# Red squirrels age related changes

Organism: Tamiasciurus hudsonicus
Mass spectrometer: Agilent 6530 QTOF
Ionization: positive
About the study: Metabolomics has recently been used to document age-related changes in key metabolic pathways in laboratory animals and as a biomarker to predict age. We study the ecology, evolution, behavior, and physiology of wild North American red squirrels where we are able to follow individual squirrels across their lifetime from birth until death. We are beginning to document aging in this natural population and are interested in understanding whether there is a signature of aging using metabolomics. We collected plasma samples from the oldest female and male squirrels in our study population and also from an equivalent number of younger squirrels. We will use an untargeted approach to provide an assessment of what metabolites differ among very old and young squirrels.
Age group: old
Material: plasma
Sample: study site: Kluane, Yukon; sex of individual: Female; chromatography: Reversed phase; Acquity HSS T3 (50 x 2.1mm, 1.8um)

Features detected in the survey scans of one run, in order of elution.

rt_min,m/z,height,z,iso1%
22.72,522.822,8.3e3,-,-
22.72,291.151,7.6e3,-,-
22.72,433.779,5.1e3,-,-
22.72,260.640,4.3e3,-,-
22.72,809.548,3.8e3,-,-
22.72,627.468,3.4e3,-,-
22.72,381.205,3.2e3,-,-
22.72,310.163,3.1e3,-,-
22.73,329.248,1.9e4,1,24
22.73,619.294,1.0e4,1,51
22.73,273.257,9.1e3,1,24
22.73,445.783,8.2e3,2,51
22.73,987.775,4.5e3,1,61
22.74,361.169,1.0e4,-,-
22.74,343.193,7.9e3,-,-
22.74,562.330,7.7e3,-,-
22.74,434.284,5.3e3,-,-
22.74,468.795,5.0e3,-,-
22.74,198.128,5.0e3,-,-
22.75,374.326,1.6e4,1,27
22.75,614.345,9.2e3,-,-
22.75,441.294,7.8e3,1,35
22.75,830.549,7.0e3,1,51
22.75,712.424,5.7e3,1,64
22.75,104.107,5.4e3,-,-
22.75,746.460,3.6e3,-,-
22.75,454.331,3.4e3,-,-
22.75,265.251,3.2e3,-,-
22.75,896.562,3.1e3,1,60
22.76,675.484,1.5e4,-,-
22.76,385.273,1.4e4,-,-
22.76,693.458,1.2e4,1,58
22.76,604.314,1.0e4,1,44
22.76,522.357,1.0e4,1,41
22.76,848.571,7.7e3,1,48
22.76,710.442,7.2e3,1,50
22.76,842.551,6.8e3,1,56
22.76,681.498,5.9e3,-,-
22.76,556.850,5.4e3,-,-
22.76,313.273,5.1e3,-,-
